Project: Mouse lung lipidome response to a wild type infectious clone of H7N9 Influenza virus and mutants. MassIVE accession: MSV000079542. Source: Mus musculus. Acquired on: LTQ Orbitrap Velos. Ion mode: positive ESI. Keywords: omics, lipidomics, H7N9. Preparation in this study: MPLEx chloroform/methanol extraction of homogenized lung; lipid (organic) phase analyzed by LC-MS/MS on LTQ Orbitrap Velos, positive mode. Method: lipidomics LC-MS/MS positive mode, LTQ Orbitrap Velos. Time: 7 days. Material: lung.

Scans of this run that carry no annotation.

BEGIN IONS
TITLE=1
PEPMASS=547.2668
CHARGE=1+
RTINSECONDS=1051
529.4459 100
530.3979 47
491.2895 24
528.5205 19
489.2739 17
487.1689 17
503.5187 10
502.3485 10
446.4069 8
501.5999 7
184.0612 7
488.2717 6
387.3308 6
466.3377 6
511.3681 6
407.1760 5
352.8432 5
410.1754 5
518.3854 5
525.1317 5
251.1561 5
409.4212 5
362.2855 5
425.2345 5
361.2598 5
293.1686 5
313.2515 5
490.2976 4
END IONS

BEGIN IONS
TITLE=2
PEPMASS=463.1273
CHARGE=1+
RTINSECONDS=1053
446.1793 100
445.3495 55
444.4869 18
420.2626 14
403.2516 14
419.2299 13
417.9492 6
297.1347 5
421.1837 4
407.2694 3
405.4010 3
388.3325 3
END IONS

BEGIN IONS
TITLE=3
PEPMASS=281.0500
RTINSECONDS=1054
263.1780 100
264.2177 29
245.1641 27
235.1944 12
246.1623 10
221.1114 8
223.0893 7
123.1340 7
207.1169 5
151.1650 5
225.1703 5
193.2388 5
239.1950 4
205.1450 4
163.1079 4
265.1979 4
125.1587 3
262.1914 3
END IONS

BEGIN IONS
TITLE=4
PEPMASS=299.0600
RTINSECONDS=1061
199.0716 100
109.1009 70
249.0340 64
241.7984 55
187.1937 53
109.9168 52
201.9810 50
162.8915 50
102.9637 46
END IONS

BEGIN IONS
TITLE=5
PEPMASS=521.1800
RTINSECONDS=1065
503.4761 100
513.0780 61
502.3838 59
184.1317 22
459.2679 19
478.3773 15
504.4201 15
476.3448 14
460.2989 12
488.3880 11
475.3539 11
461.2918 10
477.4878 10
505.2005 9
485.3683 8
463.4538 7
462.2493 7
282.0381 7
457.1871 7
195.0049 6
123.0290 6
445.3047 6
169.1139 6
474.3122 5
414.9385 5
458.2067 5
240.0782 5
428.0933 5
END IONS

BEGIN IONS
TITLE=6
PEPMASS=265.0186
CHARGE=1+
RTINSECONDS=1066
247.2247 100
229.2277 14
205.2226 13
209.2363 9
223.2425 9
149.1234 8
237.2520 8
195.1216 8
207.1331 7
135.0928 6
248.2469 6
151.1483 6
123.1525 6
163.1376 6
246.1993 5
206.1275 5
219.2439 5
111.0707 5
203.0994 5
194.1394 4
179.1178 4
178.1181 4
137.1049 3
193.1447 3
END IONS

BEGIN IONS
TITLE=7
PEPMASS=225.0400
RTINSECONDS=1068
207.1729 100
208.9335 99
183.1014 24
179.1488 23
189.1558 13
165.1357 10
123.0714 10
197.0815 8
137.1589 8
141.0833 7
111.1057 5
169.2025 5
181.0515 4
125.0178 4
211.0204 3
151.2001 3
END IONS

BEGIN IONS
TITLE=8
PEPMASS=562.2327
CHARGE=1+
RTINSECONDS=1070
544.4221 100
504.4504 59
421.4361 49
461.2408 49
517.3768 39
463.0921 37
503.4161 36
499.2961 35
543.6119 33
545.4138 27
432.3633 23
527.0754 20
441.3778 15
390.3693 13
361.2254 12
474.0444 12
442.3350 12
458.2848 11
428.3778 11
364.2976 10
213.1619 10
506.0558 9
472.2829 9
184.0408 9
327.2692 9
394.9060 9
297.0161 9
313.2960 9
END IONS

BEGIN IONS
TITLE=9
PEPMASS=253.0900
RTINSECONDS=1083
235.1299 100
210.9838 59
194.9866 51
217.2465 16
193.0576 14
207.2281 14
197.1948 9
177.0589 8
169.0913 7
155.1049 7
151.0940 6
123.1397 5
137.1458 4
141.1265 4
125.1589 3
209.0821 3
107.0121 3
175.0565 3
END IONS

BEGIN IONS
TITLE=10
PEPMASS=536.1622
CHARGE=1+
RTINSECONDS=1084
299.0604 100
281.0499 78
149.0441 71
344.9747 36
415.0349 18
167.0546 15
359.0272 14
221.0830 12
326.9647 9
225.0416 9
417.8560 9
223.0625 9
341.0162 8
184.0722 8
239.0937 6
173.0798 5
147.0646 4
355.0678 3
320.9176 3
END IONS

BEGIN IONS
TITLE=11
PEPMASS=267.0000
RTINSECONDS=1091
249.1464 100
211.2045 16
169.0968 16
231.2870 12
221.1208 11
207.2209 9
155.0485 8
209.1577 8
193.1092 7
225.1734 7
203.1383 6
239.2177 5
250.2018 5
181.2106 4
163.1292 4
171.1546 4
99.0105 3
208.0889 3
END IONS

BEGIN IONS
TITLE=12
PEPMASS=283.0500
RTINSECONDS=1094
265.2199 100
247.3030 17
267.0226 14
266.1553 9
223.1696 9
237.1605 7
253.2584 6
238.1260 5
227.1803 5
247.9968 5
241.1849 4
255.2799 4
125.0284 4
153.0601 4
213.2083 4
239.1785 4
211.2378 4
133.1436 3
151.1016 3
163.1736 3
109.1342 3
END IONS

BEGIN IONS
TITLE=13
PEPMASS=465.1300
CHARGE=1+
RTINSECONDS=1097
409.1322 100
433.1769 79
387.2607 50
259.0066 37
447.4027 34
448.2684 19
420.4228 12
213.1491 8
407.0422 7
429.3510 7
405.3889 7
419.4196 6
171.1542 6
446.4718 5
343.2800 5
408.2553 5
434.1913 5
283.2212 4
257.0893 4
344.2555 3
307.3604 3
402.3529 3
END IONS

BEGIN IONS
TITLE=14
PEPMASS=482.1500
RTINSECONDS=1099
104.1066 100
184.0723 15
421.2069 6
240.0984 4
105.1098 3
167.9786 3
181.0248 3
END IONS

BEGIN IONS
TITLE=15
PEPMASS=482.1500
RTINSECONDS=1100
104.0755 100
421.2601 55
465.4078 44
464.4359 41
437.4979 13
240.0616 13
361.1965 9
181.0715 8
419.3890 7
184.0558 7
241.0681 6
463.5075 6
341.1652 5
422.3223 5
105.1436 4
167.9989 4
423.2904 4
426.2071 3
END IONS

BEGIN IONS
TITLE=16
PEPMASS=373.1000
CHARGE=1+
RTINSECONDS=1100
283.2620 100
284.2653 30
287.0052 24
285.0086 5
268.9936 3
END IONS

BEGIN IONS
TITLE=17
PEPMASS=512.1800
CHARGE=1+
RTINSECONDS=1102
467.0428 100
449.1792 64
493.3805 38
494.3498 25
495.3549 24
375.1806 18
184.0343 9
372.9725 7
299.0117 7
448.1724 6
431.3261 6
465.6979 6
374.1885 6
225.0845 5
477.3723 4
469.2519 4
300.1237 4
185.0719 4
454.3516 3
END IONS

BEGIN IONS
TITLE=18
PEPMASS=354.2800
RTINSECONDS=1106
103.0511 100
175.0585 72
337.2368 42
336.3121 15
267.0001 12
END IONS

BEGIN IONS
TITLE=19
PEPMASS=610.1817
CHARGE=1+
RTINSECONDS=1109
355.0682 100
285.0083 38
221.0832 31
299.0604 20
149.0441 20
281.0499 18
239.0935 13
400.9828 13
415.0350 12
418.9928 8
425.3240 7
344.9741 7
266.9980 6
184.0724 5
167.0547 4
END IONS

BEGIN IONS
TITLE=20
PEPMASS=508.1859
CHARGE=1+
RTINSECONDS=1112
463.0075 100
445.1445 71
371.1085 41
297.0602 17
223.0353 11
490.3969 8
148.9958 8
166.9831 7
421.3858 7
489.4349 5
367.3682 4
END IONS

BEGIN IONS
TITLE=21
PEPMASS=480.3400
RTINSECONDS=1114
462.3557 100
339.2907 34
240.0463 24
273.0296 22
104.0801 21
435.3199 21
417.3266 16
181.0114 13
273.9976 11
184.0412 9
463.4682 4
419.2975 4
421.2837 3
END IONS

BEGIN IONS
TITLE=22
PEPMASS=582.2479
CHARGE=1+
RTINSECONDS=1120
433.1521 100
377.0899 61
321.0276 14
244.9965 5
END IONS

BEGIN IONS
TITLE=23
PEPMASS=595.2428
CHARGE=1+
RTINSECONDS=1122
577.5176 100
535.0775 57
537.3473 52
496.1863 46
184.0428 43
549.6097 43
497.3289 40
576.4875 37
586.3036 35
550.6437 31
454.4143 29
531.4289 28
578.4484 25
483.2678 24
519.1946 24
536.3590 23
488.1587 22
363.2175 22
521.4540 21
532.2614 19
482.1184 17
435.4044 15
513.4928 14
559.4916 14
539.3193 12
328.2012 12
545.3923 12
558.7979 12
END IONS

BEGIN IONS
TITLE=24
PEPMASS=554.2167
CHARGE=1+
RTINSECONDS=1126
537.2172 100
509.3208 35
536.4614 29
491.3228 28
494.3237 26
473.4658 15
433.1885 13
518.3243 11
535.3883 11
449.2726 8
516.2621 6
496.2740 6
510.3284 5
437.3205 4
451.3347 4
283.1947 4
423.3874 4
434.4087 4
480.4129 4
281.1819 4
456.4431 4
519.3184 4
527.2861 4
455.3634 4
404.6688 3
END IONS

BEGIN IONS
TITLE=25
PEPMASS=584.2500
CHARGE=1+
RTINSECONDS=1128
433.1518 100
377.0896 62
321.0272 15
435.1579 10
244.9961 6
434.1561 5
379.0941 5
133.0854 4
END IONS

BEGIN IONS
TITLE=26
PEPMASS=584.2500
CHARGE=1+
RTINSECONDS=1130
433.1726 100
539.2208 23
435.1358 12
434.1062 8
567.4354 8
END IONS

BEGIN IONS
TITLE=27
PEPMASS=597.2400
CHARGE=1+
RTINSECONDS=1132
579.3348 100
534.5438 42
539.4899 41
552.5806 37
580.4425 36
538.4227 25
456.4327 25
551.4420 23
537.1663 23
578.3954 23
423.2627 20
561.2867 20
533.4702 18
518.3680 17
512.4606 17
567.6858 16
515.1948 16
516.2715 16
433.1512 16
521.2192 15
517.6176 15
313.3126 14
195.1282 13
283.3409 12
592.1115 12
495.4609 11
434.2619 11
356.1731 11
END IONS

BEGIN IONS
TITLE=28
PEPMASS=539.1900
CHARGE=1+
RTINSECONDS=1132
377.0897 100
321.0270 75
184.0723 21
483.1256 20
147.0197 19
420.8524 17
479.8643 16
539.1827 15
301.0574 13
418.0308 13
149.0443 12
300.0598 11
165.0300 9
283.0465 9
302.0582 9
282.0490 8
299.0609 7
323.0327 6
281.0507 6
419.8506 6
284.0482 6
379.0955 5
241.0611 5
151.0412 5
323.9176 5
322.0304 4
347.9743 4
322.9135 4
END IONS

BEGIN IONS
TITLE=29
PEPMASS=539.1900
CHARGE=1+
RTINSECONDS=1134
377.0663 100
433.1453 59
483.1408 48
521.9722 27
506.1823 10
378.0517 8
379.0758 7
435.1848 6
END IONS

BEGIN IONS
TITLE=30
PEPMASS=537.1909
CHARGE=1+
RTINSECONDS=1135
419.8508 100
478.8632 88
322.9136 42
301.0576 32
184.0723 30
149.0441 26
299.0603 24
304.9030 23
360.8370 23
417.0325 22
283.0469 20
378.0932 19
281.0500 19
453.8558 15
377.0898 13
300.0612 12
321.0270 12
263.8996 10
322.0313 9
436.8523 9
435.8449 9
482.1331 9
346.9731 8
420.8525 8
479.8642 8
282.0506 7
361.0239 7
167.0544 7
END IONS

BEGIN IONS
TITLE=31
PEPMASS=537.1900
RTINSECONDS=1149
478.8635 100
419.8509 55
377.0900 53
300.0614 40
299.0606 38
416.0355 37
282.0503 30
281.0499 29
149.0442 28
321.0274 28
322.9135 24
184.0724 23
304.9034 13
453.8553 13
360.8374 12
436.8540 9
104.1067 8
345.9771 8
435.8461 8
360.0267 7
415.0346 7
537.1862 6
167.0547 6
150.0426 6
173.0798 5
359.0265 5
477.8709 5
221.0838 5
END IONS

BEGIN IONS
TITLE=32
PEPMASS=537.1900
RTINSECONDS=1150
520.0255 100
377.0620 61
433.1584 37
504.1937 28
481.1097 27
282.0107 10
280.9747 10
518.3204 7
478.9494 6
365.2876 5
477.5788 4
184.0754 3
END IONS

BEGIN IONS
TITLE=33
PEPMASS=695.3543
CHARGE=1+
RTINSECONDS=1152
677.5296 100
510.4590 46
184.0554 43
663.6005 38
632.5869 33
635.5995 27
660.5735 25
597.5743 24
676.6491 22
551.3450 22
571.6034 21
552.5486 21
631.5046 21
652.3574 19
637.5193 16
464.5206 15
610.3848 14
662.5616 14
535.4069 13
678.4852 13
621.6327 13
649.6693 11
591.3610 11
465.8334 11
645.3151 10
195.0072 10
633.5881 10
185.0785 10
END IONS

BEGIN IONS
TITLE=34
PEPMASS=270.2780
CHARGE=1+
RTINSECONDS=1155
158.1169 100
252.1808 36
253.1837 24
234.2243 4
228.1901 4
158.8532 3
END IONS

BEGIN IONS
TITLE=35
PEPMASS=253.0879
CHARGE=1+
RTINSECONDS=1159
235.1444 100
211.0296 80
195.0107 48
217.1238 23
193.0502 20
168.9782 14
207.2223 13
197.1247 9
175.1125 7
236.1843 6
133.1152 6
161.1746 5
209.0624 5
151.1153 5
177.1455 5
100.1154 4
217.9457 4
137.0394 4
208.1792 3
225.2055 3
211.8839 3
123.1502 3
179.1825 3
END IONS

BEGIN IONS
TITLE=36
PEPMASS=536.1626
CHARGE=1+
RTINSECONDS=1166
299.0607 100
281.0501 80
149.0443 60
184.0725 50
415.0351 49
104.1067 25
344.9749 23
359.0276 15
167.0548 13
221.0836 12
341.0166 12
223.0625 11
173.0801 11
476.8693 7
326.9642 6
518.3591 5
417.8560 5
239.0939 5
225.0420 5
147.0650 4
END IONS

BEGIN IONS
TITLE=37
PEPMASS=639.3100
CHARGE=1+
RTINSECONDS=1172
582.3605 100
583.2279 72
581.5069 16
584.0367 3
526.2545 3
END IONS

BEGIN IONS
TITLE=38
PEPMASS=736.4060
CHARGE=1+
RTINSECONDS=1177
184.0067 100
551.6239 37
637.3785 33
185.0565 23
718.5779 19
719.4038 9
717.8678 5
695.2957 4
186.1042 4
646.2853 4
673.7139 3
END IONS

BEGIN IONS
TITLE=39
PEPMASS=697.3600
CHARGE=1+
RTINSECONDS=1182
637.3727 100
599.5739 18
679.3950 13
512.3699 11
638.4767 9
610.3543 6
573.5629 6
659.4409 4
680.5131 3
623.5060 3
END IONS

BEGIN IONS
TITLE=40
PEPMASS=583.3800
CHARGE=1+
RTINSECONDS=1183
219.1733 100
527.1835 94
395.0900 25
526.1810 22
394.0882 21
471.1210 18
338.0257 16
339.0276 12
337.0221 12
393.0847 9
470.1191 9
147.1164 4
240.0493 4
239.0459 3
END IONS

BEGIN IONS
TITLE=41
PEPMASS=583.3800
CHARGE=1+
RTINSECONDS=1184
527.2054 100
219.1202 92
526.2094 26
434.1449 3
END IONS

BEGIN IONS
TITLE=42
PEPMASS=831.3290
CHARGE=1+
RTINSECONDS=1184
195.0350 100
184.0724 86
116.9677 47
525.1685 16
207.9989 10
469.0925 9
646.5619 7
185.0761 7
581.2419 6
526.1526 6
703.4841 6
312.3058 6
344.0503 6
345.9230 6
259.1782 6
251.2459 6
509.1059 6
737.2506 6
334.9407 5
341.3024 5
674.3501 5
393.0611 5
253.0103 5
735.8639 5
475.8195 5
END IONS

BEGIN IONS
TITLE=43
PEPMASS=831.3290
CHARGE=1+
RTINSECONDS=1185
194.9264 100
645.6253 27
646.6276 24
812.6541 19
813.6090 17
743.5173 7
771.2327 7
732.5399 6
744.5974 5
659.3433 3
785.6323 3
746.3722 3
795.6393 3
END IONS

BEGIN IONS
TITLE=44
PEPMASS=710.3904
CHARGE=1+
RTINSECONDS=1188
637.4438 100
692.4473 90
525.4597 65
665.6464 52
693.4956 49
623.4437 47
652.6545 39
675.1389 32
524.4081 27
629.4042 22
647.4473 19
651.7644 18
638.4025 17
680.2592 16
477.4511 14
283.2882 14
580.4318 14
667.0436 14
185.2086 13
664.7115 13
439.2722 12
668.2253 12
460.7479 11
569.5468 11
654.5885 11
593.1622 10
675.8346 10
184.1693 10
END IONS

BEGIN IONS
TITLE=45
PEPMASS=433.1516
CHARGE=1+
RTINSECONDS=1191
335.1480 100
377.0672 73
320.9908 30
279.0895 24
271.1701 14
215.0735 8
322.9460 8
244.9485 5
415.4034 5
223.0569 4
END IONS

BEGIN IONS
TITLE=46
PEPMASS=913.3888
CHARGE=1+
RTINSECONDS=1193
895.5571 100
728.6313 66
826.6638 61
855.6038 36
825.4570 32
727.7461 30
877.3831 26
837.6188 22
653.4393 21
659.2675 19
751.5432 18
815.4744 18
881.7758 16
828.7422 14
465.1290 14
853.7104 13
701.6115 13
856.5237 13
344.9900 12
435.2928 12
854.8013 12
799.2823 11
896.6177 11
277.0529 11
793.6221 10
767.4589 10
585.5349 10
850.2445 9
END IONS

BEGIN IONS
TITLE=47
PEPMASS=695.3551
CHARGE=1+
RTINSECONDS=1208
677.6321 100
686.4462 30
510.3793 29
597.4886 29
387.3043 25
365.2727 24
676.6130 19
605.6099 18
328.8145 16
651.6217 15
650.4209 14
436.3909 14
658.2343 13
520.8066 13
473.9515 13
555.7534 12
631.4548 12
632.4691 12
659.7200 11
551.6774 11
553.6019 11
672.7941 10
649.5850 10
657.2283 10
242.2603 10
607.1674 10
622.4901 9
195.1183 9
END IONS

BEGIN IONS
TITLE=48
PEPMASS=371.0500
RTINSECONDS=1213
328.9900 100
259.1660 32
353.1556 23
355.0838 23
194.9938 22
241.0808 12
294.9525 11
106.0708 10
146.9752 9
129.0061 9
311.0309 8
325.3108 3
354.2820 3
END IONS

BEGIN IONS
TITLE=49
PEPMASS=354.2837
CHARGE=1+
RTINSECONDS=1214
103.0716 100
175.0454 73
337.2404 43
336.3091 12
267.0002 6
295.2361 5
309.2599 4
END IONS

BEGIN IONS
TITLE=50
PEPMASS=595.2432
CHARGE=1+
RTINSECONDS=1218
577.4677 100
537.3900 26
497.4059 26
578.3466 26
576.4852 19
534.7538 18
559.3455 18
355.3032 16
454.3791 16
521.3218 15
535.5677 14
463.3179 13
550.3411 13
194.9009 13
507.4575 12
549.5327 12
532.3898 12
363.2222 11
395.2147 11
539.2546 11
496.4647 10
449.2782 10
289.2375 10
477.5539 10
481.1946 9
547.2066 9
518.2188 8
533.5175 8
END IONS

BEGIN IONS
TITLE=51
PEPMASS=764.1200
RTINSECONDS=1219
579.6941 100
623.5311 54
746.6300 46
184.0602 34
578.5854 27
745.8767 20
577.7621 12
704.5427 11
703.7678 10
728.5524 9
682.5020 9
667.8710 8
707.7096 8
409.3696 8
641.1074 6
705.7240 6
634.4285 6
621.3194 6
701.5322 6
719.5602 6
590.4841 6
546.4966 5
479.2767 5
665.5646 5
524.5180 5
677.5867 5
635.5771 5
431.2522 5
END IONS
